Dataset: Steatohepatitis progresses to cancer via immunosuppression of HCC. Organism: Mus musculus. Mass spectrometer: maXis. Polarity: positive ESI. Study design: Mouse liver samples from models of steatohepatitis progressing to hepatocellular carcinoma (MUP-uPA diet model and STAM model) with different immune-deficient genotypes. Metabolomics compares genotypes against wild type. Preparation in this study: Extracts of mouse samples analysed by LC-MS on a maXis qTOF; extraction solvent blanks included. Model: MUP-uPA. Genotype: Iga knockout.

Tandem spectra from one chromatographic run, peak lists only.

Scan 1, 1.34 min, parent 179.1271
84.0775: 16
86.0934: 100
119.9402: 7
131.0877: 7
131.9999: 6
132.0987: 12
156.1265: 11
161.0962: 8
170.0563: 8
179.1278: 49

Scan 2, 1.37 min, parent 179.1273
84.0763: 17
86.0951: 92
129.0981: 14
130.0830: 9
135.0405: 10
139.9639: 13
144.0618: 15
147.1112: 31
170.0563: 10
179.1262: 100

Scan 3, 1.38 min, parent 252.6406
84.0772: 16
86.0936: 32
132.0728: 8
137.0441: 100
174.9672: 7
179.1075: 9
183.0087: 8
200.0355: 9
201.1180: 8
223.1430: 7

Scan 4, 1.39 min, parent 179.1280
86.0932: 100
96.0268: 12
125.0751: 15
129.1003: 19
132.1003: 12
140.0009: 14
143.0672: 19
147.1142: 19
160.9964: 12
179.1247: 50

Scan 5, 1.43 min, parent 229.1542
84.0781: 16
86.0930: 12
110.0686: 10
129.0999: 11
130.0835: 13
143.1148: 9
147.1086: 13
169.0745: 12
213.1094: 10
229.1519: 100

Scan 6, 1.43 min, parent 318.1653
86.0938: 100
155.0830: 59
173.0898: 61
189.1198: 93
201.0892: 95
267.1409: 46
300.1597: 51
316.1881: 48
316.6619: 48
318.1619: 85

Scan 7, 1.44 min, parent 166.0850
84.9556: 2
120.0788: 100
121.0822: 7
143.9962: 5
149.0586: 5
166.0848: 72

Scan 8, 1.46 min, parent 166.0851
84.9591: 3
103.0523: 4
107.0468: 3
120.0787: 100
121.0815: 6
131.0468: 4
140.0781: 2
149.0596: 4
162.0062: 2
166.0852: 94

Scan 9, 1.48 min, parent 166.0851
84.0786: 3
84.9560: 5
103.0525: 2
120.0787: 100
121.0812: 9
125.9833: 4
131.0465: 4
132.0494: 3
147.1135: 2
166.0851: 77

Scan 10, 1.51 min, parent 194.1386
86.0939: 100
129.1007: 14
130.0974: 15
147.1122: 22
158.0888: 11
159.0893: 12
172.1224: 10
175.1166: 85
186.1125: 11
194.1379: 88

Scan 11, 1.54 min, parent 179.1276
84.0768: 14
86.0934: 100
129.0994: 13
130.0835: 10
132.0739: 5
143.0691: 4
147.1115: 31
157.9700: 4
175.1192: 5
179.1277: 86

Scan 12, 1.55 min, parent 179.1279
84.0786: 9
86.0934: 90
87.0978: 5
101.1054: 5
128.0709: 2
129.0972: 7
130.0872: 10
147.1116: 26
175.1184: 8
179.1274: 100

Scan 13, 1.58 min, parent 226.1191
84.0412: 10
84.0774: 7
86.0936: 8
120.0783: 100
121.0825: 8
129.1013: 10
136.0730: 5
175.1174: 30
217.1098: 7
226.1174: 45

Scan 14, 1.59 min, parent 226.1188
84.0418: 12
86.0926: 16
103.0526: 7
116.0690: 10
120.0785: 100
121.0830: 11
136.0757: 12
175.1193: 30
217.1114: 18
226.1184: 62

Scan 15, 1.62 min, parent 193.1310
86.0933: 100
87.0969: 10
110.0695: 6
112.0854: 6
114.0840: 6
116.0675: 7
158.0892: 9
167.1174: 6
175.1171: 30
193.1302: 52

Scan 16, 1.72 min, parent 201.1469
84.0414: 4
84.0783: 5
86.0935: 100
87.0957: 4
116.0695: 5
156.1116: 9
158.0922: 8
175.1181: 30
176.1174: 4
201.1466: 49

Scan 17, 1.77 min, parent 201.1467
86.0936: 100
87.0965: 6
116.0680: 5
130.0941: 3
156.1101: 4
158.0913: 6
175.1177: 39
177.1185: 3
199.1807: 5
201.1466: 74

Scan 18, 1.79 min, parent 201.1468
86.0933: 100
87.0967: 3
116.0696: 6
156.1107: 6
158.0924: 8
175.1174: 40
176.1204: 4
199.1801: 4
201.1463: 61

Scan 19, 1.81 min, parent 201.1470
84.0791: 6
86.0936: 100
116.0674: 4
120.0790: 6
132.0985: 4
156.1098: 4
158.0909: 5
175.1187: 26
199.1782: 4
201.1474: 62

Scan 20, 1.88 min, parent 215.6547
84.0776: 13
86.0933: 100
120.0802: 12
129.1008: 30
130.0845: 14
147.1106: 22
175.1189: 6
186.1221: 11
199.1784: 15
204.1339: 64

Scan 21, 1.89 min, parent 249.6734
86.0937: 100
87.0962: 6
116.0697: 6
140.0794: 5
158.0905: 7
175.1174: 44
199.1797: 76
200.1841: 10
227.1747: 32
228.1802: 5

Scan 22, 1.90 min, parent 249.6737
86.0937: 93
87.0978: 6
116.0691: 4
140.0803: 4
158.0913: 4
175.1176: 38
199.1793: 100
200.1831: 12
227.1739: 34
228.1800: 6

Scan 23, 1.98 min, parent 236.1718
84.0776: 13
86.0934: 100
129.1003: 17
130.0845: 11
147.1115: 26
199.1798: 53
200.1835: 8
226.1550: 10
227.1740: 21
236.1706: 13

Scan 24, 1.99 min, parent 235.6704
84.0778: 11
86.0936: 100
87.0965: 6
129.1001: 15
130.0847: 9
147.1115: 29
199.1799: 86
200.1831: 10
226.1555: 12
227.1749: 35

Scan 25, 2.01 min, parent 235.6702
84.0776: 10
86.0934: 100
101.1045: 5
129.1008: 16
130.0849: 9
147.1116: 22
199.1796: 74
200.1828: 9
226.1537: 10
227.1743: 36

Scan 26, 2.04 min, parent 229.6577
86.0936: 100
116.0688: 30
130.0810: 14
147.1123: 17
168.1369: 15
173.1285: 29
175.1182: 18
184.0970: 30
212.0914: 42
214.1433: 53

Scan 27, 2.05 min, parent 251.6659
84.0766: 20
86.0933: 100
120.0780: 7
129.1016: 14
130.0845: 19
147.1110: 21
175.1189: 12
197.1314: 9
199.1813: 7
215.1377: 12

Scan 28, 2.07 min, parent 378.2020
86.0937: 14
116.0686: 38
129.1003: 10
136.0736: 86
137.0781: 12
147.1124: 8
263.1388: 75
264.1404: 12
279.1335: 31
378.2043: 100

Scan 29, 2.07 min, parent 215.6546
84.0789: 33
86.0939: 100
129.0997: 28
130.0852: 25
143.1167: 57
147.1105: 44
171.1100: 12
175.1199: 7
207.1525: 7
214.1451: 9

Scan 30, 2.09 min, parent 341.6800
86.0941: 94
110.0692: 34
120.0786: 18
129.1018: 12
136.0746: 14
200.1404: 11
229.1516: 13
306.1214: 14
324.1315: 17
341.6815: 100

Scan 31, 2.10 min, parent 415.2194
86.0932: 6
120.0795: 3
187.1066: 100
188.1102: 7
201.1225: 14
229.1183: 4
229.1539: 25
230.1559: 3
413.2410: 3
415.2234: 21

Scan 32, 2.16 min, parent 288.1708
84.0782: 16
86.0933: 70
116.0688: 48
120.0790: 37
129.1006: 17
143.1165: 100
147.1120: 28
171.1105: 44
215.1369: 16
288.1726: 23

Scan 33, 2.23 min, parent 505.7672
86.0938: 4
129.1006: 7
136.0741: 6
215.1388: 7
229.1539: 18
235.0833: 7
252.1084: 7
367.1398: 4
503.2812: 5
505.7664: 100

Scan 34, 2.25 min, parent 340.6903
86.0936: 49
129.1004: 12
136.0738: 24
166.0615: 13
193.0971: 22
195.0862: 20
229.1542: 100
239.1142: 82
275.1426: 38
340.6891: 34

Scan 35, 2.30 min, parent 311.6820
84.0778: 16
86.0936: 62
120.0788: 100
129.1001: 11
130.0831: 13
136.0724: 16
147.1102: 23
159.0749: 12
233.1654: 12
311.6840: 27

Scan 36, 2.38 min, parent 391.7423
86.0933: 100
120.0785: 38
132.1005: 19
147.1106: 18
228.1331: 47
244.1642: 43
245.1104: 25
375.2024: 26
389.2370: 19
391.7436: 65

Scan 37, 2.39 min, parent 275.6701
86.0934: 100
87.0959: 11
110.0687: 21
120.0771: 12
143.1162: 14
166.0607: 16
175.1192: 12
207.1227: 18
209.1020: 9
235.1179: 47

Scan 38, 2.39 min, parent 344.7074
86.0936: 87
120.0787: 49
129.0994: 62
173.1252: 53
187.1439: 49
201.1212: 100
229.1559: 69
244.1639: 78
309.1428: 60
343.1988: 78

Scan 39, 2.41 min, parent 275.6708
86.0935: 100
87.0977: 9
110.0682: 8
120.0778: 32
136.0722: 11
166.0584: 17
175.1165: 18
207.1181: 9
209.1027: 20
235.1177: 40

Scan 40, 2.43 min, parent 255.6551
84.0413: 19
86.0934: 100
110.0688: 57
120.0777: 24
132.0991: 18
178.1309: 17
190.1070: 15
223.1534: 57
224.1381: 77
251.1502: 55

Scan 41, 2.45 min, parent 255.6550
84.0410: 21
86.0937: 100
110.0695: 35
120.0788: 24
175.1161: 17
178.1326: 25
199.1808: 24
223.1536: 28
224.1390: 41
251.1516: 23

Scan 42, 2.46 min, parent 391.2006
86.0933: 88
104.0505: 55
120.0789: 77
129.1012: 48
149.0732: 42
201.1247: 30
233.1483: 49
243.1321: 33
260.1070: 74
391.2018: 100

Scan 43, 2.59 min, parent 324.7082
86.0935: 89
120.0793: 35
129.1012: 17
147.1118: 14
199.1799: 100
200.1815: 18
204.1335: 42
227.1750: 44
275.1720: 25
324.7096: 55

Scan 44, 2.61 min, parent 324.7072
84.0782: 12
86.0935: 100
120.0784: 35
129.0998: 22
147.1109: 11
199.1796: 72
204.1326: 37
227.1740: 33
275.1699: 29
324.7074: 45

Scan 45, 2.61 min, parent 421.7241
86.0939: 29
120.0781: 12
124.0845: 26
136.0737: 61
199.1782: 13
227.1760: 10
307.6784: 12
340.1920: 35
419.2236: 13
421.7232: 100

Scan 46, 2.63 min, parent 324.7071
86.0937: 100
120.0792: 53
129.1000: 21
130.0846: 14
175.1176: 13
199.1798: 65
204.1338: 24
227.1746: 27
275.1697: 13
324.7110: 29

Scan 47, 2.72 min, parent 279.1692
84.0764: 9
86.0937: 95
87.0958: 17
110.0716: 23
120.0772: 100
129.1009: 13
147.1099: 14
178.0927: 14
180.0856: 12
279.1719: 96

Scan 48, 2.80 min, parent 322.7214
86.0937: 56
129.1007: 13
130.0840: 12
143.1166: 100
147.1121: 19
171.1114: 32
182.0799: 14
187.1435: 16
260.1972: 16
322.7211: 12

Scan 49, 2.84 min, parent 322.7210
86.0938: 36
143.1162: 100
144.1189: 8
147.1113: 14
164.0704: 7
171.1114: 33
182.0795: 18
187.1429: 7
260.1969: 8
322.7193: 16

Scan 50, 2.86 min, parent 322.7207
86.0935: 65
120.0801: 11
130.0828: 11
143.1166: 100
147.1107: 26
171.1118: 38
182.0827: 11
187.1424: 15
260.1955: 13
321.2141: 10

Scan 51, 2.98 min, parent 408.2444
86.0938: 69
120.0787: 100
129.0998: 21
136.0748: 47
215.1393: 24
243.1339: 33
249.1574: 20
276.1313: 24
277.1518: 30
408.2418: 50

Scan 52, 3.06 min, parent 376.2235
86.0936: 31
104.0502: 14
120.0785: 60
172.1143: 19
217.1356: 69
229.1545: 50
233.1630: 14
245.1320: 53
261.1562: 11
376.2241: 100

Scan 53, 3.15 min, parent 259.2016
86.0938: 33
146.1167: 28
147.1140: 3
160.0889: 4
160.1319: 63
161.1359: 3
185.1586: 11
213.1590: 5
242.7721: 3
259.2024: 100

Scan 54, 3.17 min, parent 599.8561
86.0933: 5
120.0791: 15
136.0744: 6
143.1151: 6
171.1127: 5
441.2740: 7
441.7707: 8
598.2816: 6
598.3236: 6
599.8563: 100

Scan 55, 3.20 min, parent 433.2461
86.0932: 100
120.0792: 76
129.1007: 34
136.0731: 28
143.1178: 25
261.1563: 29
263.1372: 25
374.7038: 31
431.2513: 60
433.2467: 58

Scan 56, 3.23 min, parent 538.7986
86.0936: 59
120.0799: 57
129.0999: 27
136.0740: 50
185.1628: 33
213.1591: 37
432.7247: 100
433.2254: 61
536.3013: 29
538.7966: 34

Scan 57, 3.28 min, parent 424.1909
86.0928: 27
120.0792: 20
129.1013: 9
136.0748: 6
180.1006: 100
181.1022: 12
196.1327: 6
303.1704: 61
304.1732: 12
330.6998: 8

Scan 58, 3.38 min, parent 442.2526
86.0938: 39
116.0684: 45
120.0785: 22
183.1485: 14
200.1274: 38
211.1421: 21
215.1384: 56
228.1212: 59
327.1911: 100
440.2923: 20

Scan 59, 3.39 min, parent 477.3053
86.0937: 58
155.0805: 22
199.1798: 54
227.1745: 100
228.1780: 14
284.1246: 36
340.2580: 36
364.2213: 30
397.2082: 11
477.3060: 95

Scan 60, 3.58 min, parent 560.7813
86.0931: 55
120.0787: 50
129.1012: 59
136.0741: 62
215.1380: 49
223.1069: 100
495.2338: 50
558.2770: 46
558.3198: 48
558.3432: 54

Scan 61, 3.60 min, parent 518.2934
86.0936: 86
120.0791: 49
143.1161: 38
171.1145: 44
215.1398: 40
233.1523: 52
284.1978: 38
288.1310: 36
385.2478: 56
516.3393: 100

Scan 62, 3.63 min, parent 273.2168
86.0937: 100
117.0908: 6
160.1313: 56
161.1349: 8
163.0747: 5
177.1329: 5
200.1820: 5
226.1153: 7
240.1500: 7
273.2199: 98

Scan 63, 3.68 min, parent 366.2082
86.0934: 62
101.0687: 40
120.0782: 52
129.0619: 24
215.1393: 100
242.1501: 22
357.6915: 22
362.2062: 35
364.2224: 22
366.2071: 26

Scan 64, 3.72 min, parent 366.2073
86.0936: 36
101.0685: 20
120.0788: 79
215.1399: 100
242.1485: 20
259.1779: 17
299.1624: 16
307.6812: 23
357.7039: 22
362.2077: 31

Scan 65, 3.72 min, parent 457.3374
86.0932: 56
116.0693: 51
120.0791: 34
185.1652: 39
213.1568: 57
231.1697: 35
245.1856: 61
326.2423: 37
341.1678: 26
457.3407: 100

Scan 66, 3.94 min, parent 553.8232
120.0789: 75
183.1472: 60
199.1801: 61
215.1368: 59
229.1544: 54
256.1642: 62
425.7426: 79
426.2508: 100
475.2810: 57
553.8209: 83

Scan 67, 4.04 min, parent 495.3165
86.0936: 11
120.0789: 4
184.0718: 10
184.1343: 6
213.1222: 100
214.1271: 12
312.1937: 10
478.2898: 4
480.2812: 7
493.2769: 5

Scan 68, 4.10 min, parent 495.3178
86.0926: 18
118.0842: 8
120.0795: 19
136.0743: 10
184.0726: 10
184.1304: 10
213.1218: 100
312.1944: 15
493.2765: 11
495.3184: 10

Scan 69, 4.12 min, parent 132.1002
86.0940: 95
87.0971: 13
88.0405: 5
114.9539: 5
132.1005: 100

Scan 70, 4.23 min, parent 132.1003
86.0925: 62
87.0968: 6
90.9444: 4
112.0265: 11
113.9599: 9
122.0172: 3
132.0995: 100

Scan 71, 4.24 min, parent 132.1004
86.0934: 49
87.0977: 4
97.0134: 6
98.9953: 4
132.0994: 100

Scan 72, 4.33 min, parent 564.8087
86.0936: 39
120.0777: 98
143.1154: 40
159.0895: 38
170.0559: 27
199.1828: 26
233.1629: 29
318.1828: 27
352.0822: 26
564.8079: 100

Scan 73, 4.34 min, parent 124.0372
113.9635: 4
124.0378: 100

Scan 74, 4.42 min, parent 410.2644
116.0676: 15
168.1359: 40
196.1335: 93
197.1346: 19
267.2085: 17
295.2013: 100
355.2577: 12
408.2390: 10
408.2978: 12
410.2663: 20

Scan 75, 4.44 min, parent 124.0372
100.0282: 3
124.0370: 100

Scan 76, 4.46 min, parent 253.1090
101.0937: 30
125.1045: 18
153.0201: 79
155.0183: 33
170.0451: 60
177.1044: 33
184.1542: 21
191.1005: 19
195.0467: 19
253.1085: 100

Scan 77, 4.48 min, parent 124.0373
84.0772: 14
113.9483: 7
122.0207: 5
124.0379: 100

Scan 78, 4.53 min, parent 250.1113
133.1011: 3
134.0400: 3
165.0217: 4
182.0499: 64
183.0524: 10
194.0437: 7
203.1418: 16
216.0625: 3
231.1356: 4
250.1112: 100

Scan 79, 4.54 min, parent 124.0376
80.0472: 3
124.0357: 100

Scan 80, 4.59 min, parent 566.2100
409.2029: 13
427.2174: 42
445.2251: 49
446.2295: 13
463.2350: 13
525.1824: 19
527.1968: 13
543.1908: 100
544.1944: 25
545.2061: 14

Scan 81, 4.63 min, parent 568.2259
393.2099: 13
411.2212: 34
429.2308: 22
430.2353: 8
447.2386: 14
527.1993: 69
528.2034: 19
543.1915: 10
545.2079: 100
546.2119: 17

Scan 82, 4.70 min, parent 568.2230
393.2096: 55
394.2113: 15
411.2202: 75
412.2219: 19
429.2307: 51
447.2431: 42
527.2000: 97
528.1998: 22
545.2081: 100
546.2138: 40

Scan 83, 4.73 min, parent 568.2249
393.2112: 16
411.2205: 35
412.2244: 8
429.2303: 22
447.2441: 21
527.1994: 55
528.2033: 16
545.2072: 100
546.2134: 24
547.2123: 9

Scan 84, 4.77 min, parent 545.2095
86.0920: 25
175.1235: 26
355.2645: 100
373.2712: 37
408.1760: 30
409.1832: 28
411.2178: 54
527.2010: 79
542.3134: 38
545.2072: 75

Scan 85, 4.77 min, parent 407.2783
229.1590: 42
325.2502: 28
353.2495: 57
354.2506: 25
355.2645: 21
371.2592: 95
372.2616: 18
373.2744: 37
389.2689: 100
407.2811: 68

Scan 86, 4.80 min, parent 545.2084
86.0937: 30
355.2628: 32
393.2129: 28
411.2195: 55
429.2364: 31
429.2987: 100
430.3023: 43
507.5002: 22
527.1971: 61
545.2021: 44

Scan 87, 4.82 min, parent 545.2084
355.2669: 32
411.2153: 18
429.2323: 16
429.2994: 100
430.3049: 14
498.4887: 19
527.1926: 17
543.1775: 16
543.2631: 12
545.2020: 29

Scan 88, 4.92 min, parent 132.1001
86.0935: 100
87.0988: 6
99.0000: 10
109.9542: 4
113.9588: 10
122.0150: 9
132.0998: 83

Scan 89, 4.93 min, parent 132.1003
86.0940: 66
87.0967: 5
108.9821: 7
122.0180: 8
132.1005: 100

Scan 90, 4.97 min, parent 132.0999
86.0933: 86
87.8681: 4
88.0741: 10
98.0005: 5
113.9603: 7
120.0300: 9
132.1006: 100

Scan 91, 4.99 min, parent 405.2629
145.0992: 25
227.1452: 24
351.2290: 53
353.2480: 44
369.2431: 79
371.2582: 51
372.2599: 24
387.2525: 100
389.2722: 59
405.2645: 87

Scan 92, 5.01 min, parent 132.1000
86.0944: 49
113.9622: 15
120.0184: 11
132.1006: 100

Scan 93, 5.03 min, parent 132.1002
78.9942: 5
86.0931: 88
87.0983: 11
88.0422: 8
90.9461: 8
113.9635: 12
132.1009: 100

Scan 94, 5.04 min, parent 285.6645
206.1146: 25
215.1182: 60
224.1248: 100
233.1301: 31
242.1343: 66
251.1380: 45
260.1453: 54
263.1569: 21
272.1559: 52
274.1554: 18

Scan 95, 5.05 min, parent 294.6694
95.0841: 44
113.9604: 100
114.1108: 43
173.1335: 48
176.0662: 35
201.1633: 38
223.1018: 78
235.1141: 35
243.1238: 35
282.1763: 45

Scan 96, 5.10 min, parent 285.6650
206.1154: 17
215.1221: 48
224.1261: 100
233.1315: 60
242.1330: 59
251.1424: 89
260.1446: 36
263.1506: 22
272.1549: 47
274.1554: 16

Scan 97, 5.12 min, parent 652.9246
136.0694: 11
199.1488: 11
355.2621: 33
374.2851: 13
429.2303: 23
447.2440: 19
465.2494: 24
632.4130: 100
632.9098: 49
633.4127: 26

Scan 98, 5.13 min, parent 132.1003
86.0937: 46
115.0517: 4
121.0041: 5
122.0188: 3
132.0994: 100

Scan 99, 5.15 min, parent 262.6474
119.0826: 15
174.0525: 16
185.0503: 15
215.1212: 25
224.1261: 18
232.1273: 17
241.1302: 31
242.1387: 49
251.1447: 18
261.1360: 100

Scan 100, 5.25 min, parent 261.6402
107.0817: 11
206.1152: 13
214.1067: 22
216.1448: 13
223.1186: 49
232.1220: 51
238.0747: 13
239.1788: 13
241.1301: 100
250.1306: 51

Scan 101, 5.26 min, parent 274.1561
113.9642: 21
144.0908: 16
176.0954: 14
199.0945: 19
205.1097: 19
215.1199: 100
224.1247: 34
233.1284: 44
250.1295: 23
263.1535: 18

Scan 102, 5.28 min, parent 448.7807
131.0838: 15
355.2638: 15
389.2651: 16
429.2284: 30
436.2632: 13
437.2743: 36
437.7740: 20
446.2786: 100
446.7778: 43
447.2398: 62

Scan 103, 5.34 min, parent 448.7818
355.2547: 53
411.2207: 31
428.2678: 36
429.2405: 23
429.2779: 22
436.2682: 24
437.2542: 30
437.2871: 42
446.2818: 66
447.2431: 100

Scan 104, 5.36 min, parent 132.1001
86.0941: 100
87.0956: 6
132.0995: 73

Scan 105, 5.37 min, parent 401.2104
179.0455: 24
222.1861: 65
223.1679: 27
239.1452: 33
262.1811: 38
280.1734: 74
308.1664: 100
309.1674: 27
383.1994: 60
401.2104: 91

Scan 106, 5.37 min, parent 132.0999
84.9349: 4
86.0941: 66
87.0967: 3
98.0158: 6
99.0404: 8
112.0253: 14
120.0239: 12
122.0333: 5
129.0308: 6
132.1004: 100

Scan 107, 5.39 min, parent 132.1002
86.0935: 100
116.9713: 4
121.0320: 6
132.0993: 76

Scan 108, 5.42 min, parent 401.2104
145.0592: 23
222.1863: 58
262.1782: 15
280.1741: 28
308.1670: 100
309.1712: 21
366.1751: 12
383.2026: 68
384.2009: 12
401.2083: 93

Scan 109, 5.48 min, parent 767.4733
279.2313: 100
280.2344: 20
353.2483: 11
355.2651: 24
356.2697: 10
371.2574: 13
373.2724: 32
374.2787: 9
405.1675: 6
409.2944: 11

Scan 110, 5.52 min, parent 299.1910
81.0683: 12
110.0683: 20
124.0674: 9
156.0742: 17
164.1437: 11
187.1477: 12
223.1623: 10
244.2203: 11
283.1708: 19
299.1895: 100

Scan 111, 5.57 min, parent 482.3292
75.0230: 36
92.0498: 34
317.1797: 28
335.1886: 100
337.2517: 29
353.2007: 97
446.3099: 38
464.3195: 87
480.3178: 28
482.3317: 88

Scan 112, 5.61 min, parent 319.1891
138.1031: 16
149.0944: 27
165.0873: 100
169.0942: 16
189.0902: 41
203.1069: 22
273.9019: 18
275.2091: 19
301.1809: 27
319.1935: 72

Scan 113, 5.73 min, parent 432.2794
121.0984: 13
133.0991: 10
161.1301: 12
189.1634: 9
355.2598: 12
413.3046: 47
414.3106: 18
415.3201: 23
430.2611: 8
432.2792: 100

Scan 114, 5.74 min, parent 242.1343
147.0802: 9
149.1782: 10
185.0827: 9
186.1395: 9
199.1450: 10
206.1149: 9
207.0808: 10
215.1174: 31
233.1290: 100
242.1332: 35

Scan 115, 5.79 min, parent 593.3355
164.0681: 12
180.1043: 91
181.0985: 14
301.1555: 14
303.1700: 100
304.1718: 19
343.1661: 26
468.2503: 21
591.3195: 29
593.3344: 70

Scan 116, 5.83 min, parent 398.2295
131.0875: 35
133.1015: 49
145.1015: 36
213.1624: 40
242.1077: 28
257.2169: 100
279.2393: 29
336.2362: 35
379.2014: 31
398.2249: 78

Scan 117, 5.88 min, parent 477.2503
119.0801: 7
395.2302: 15
413.2306: 17
414.2362: 10
431.2518: 30
432.2513: 10
449.2557: 100
450.2622: 29
467.2681: 7
477.2499: 33

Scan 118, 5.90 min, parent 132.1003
84.0125: 5
86.0936: 100
87.0961: 5
90.8998: 7
90.9432: 7
113.9608: 4
132.1001: 87
